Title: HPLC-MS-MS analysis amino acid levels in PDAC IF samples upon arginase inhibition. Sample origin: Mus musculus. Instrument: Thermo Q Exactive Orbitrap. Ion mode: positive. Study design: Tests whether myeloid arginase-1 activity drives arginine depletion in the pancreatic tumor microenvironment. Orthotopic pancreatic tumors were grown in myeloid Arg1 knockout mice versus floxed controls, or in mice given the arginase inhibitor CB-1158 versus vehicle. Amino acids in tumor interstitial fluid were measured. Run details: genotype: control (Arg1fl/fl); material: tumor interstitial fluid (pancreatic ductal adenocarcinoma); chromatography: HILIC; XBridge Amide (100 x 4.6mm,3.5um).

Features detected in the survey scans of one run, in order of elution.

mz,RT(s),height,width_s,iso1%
94.0525,735,2.8e4,32,-
185.1201,736,1.6e5,18,-
147.1078,736,7.9e4,17,-
84.0807,739,3.6e5,26,-
140.0511,742,3.3e4,18,-
369.2486,744,2.7e5,24,19
262.9814,744,3.2e4,93,-
138.1154,744,2.7e4,7,-
140.0897,745,5.2e4,15,-
146.1588,745,4.3e4,27,-
122.0799,747,7.4e4,15,-
123.0552,748,7.4e5,55,-
140.1285,748,2.9e4,21,-
325.1599,750,7.9e4,27,-
209.1280,751,2.8e4,26,-
158.1719,754,2.6e4,14,-
142.9479,757,6.2e4,76,-
184.0662,757,3.5e4,32,-
184.0648,759,3.8e4,38,-
132.1070,760,2.7e4,61,-
184.0817,762,4.7e4,38,-
158.1726,763,9.8e4,17,-
193.1545,765,1.9e5,17,-
122.0890,773,3.3e4,23,-
298.1867,779,8.7e4,25,-
155.0870,785,5.7e4,76,-
251.1995,786,3.2e4,38,-
117.1134,793,1.5e5,82,-
159.1489,796,4.7e4,45,-
119.1178,797,3.8e4,26,-
286.2484,799,1.9e5,46,18
346.3308,800,2.3e5,41,-
372.3464,800,3.7e4,37,-
153.0900,802,1.9e5,73,-
206.1516,802,1.6e5,26,23
367.0931,802,2.6e4,43,-
123.0552,803,6.7e5,18,-
74.0600,806,7.6e5,75,-
122.0816,808,7.0e5,55,-
302.2433,808,5.2e4,46,-
123.0552,814,6.2e5,17,-
140.1034,814,2.9e4,23,-
210.1961,816,3.0e4,66,-
146.1711,823,8.6e4,22,-
147.1707,823,3.1e4,26,-
160.1804,823,2.8e4,71,-
372.3463,830,5.4e4,31,-
346.3309,833,4.0e5,26,21
344.3153,833,3.6e4,28,-
83.0627,834,3.2e4,22,-
318.2996,836,7.6e4,28,-
123.0552,839,6.3e5,18,-
123.0552,850,6.4e5,14,-
146.1588,857,6.5e4,17,-
147.1707,862,2.9e4,29,-
488.3573,870,5.2e4,23,-
123.0552,871,5.8e5,12,-
444.3311,871,7.2e4,22,27
146.1601,871,5.5e4,29,-
414.3203,871,4.4e4,17,-
400.3047,871,4.2e4,20,-
458.3455,871,3.9e4,14,-
286.2484,876,3.5e5,26,16
346.3308,877,5.0e5,18,20
228.1955,877,1.6e5,28,-
318.2996,877,9.2e4,18,22
372.3464,877,7.2e4,18,24
344.3153,877,4.3e4,20,-
290.2684,879,3.4e4,21,-
374.3623,879,2.8e4,17,-
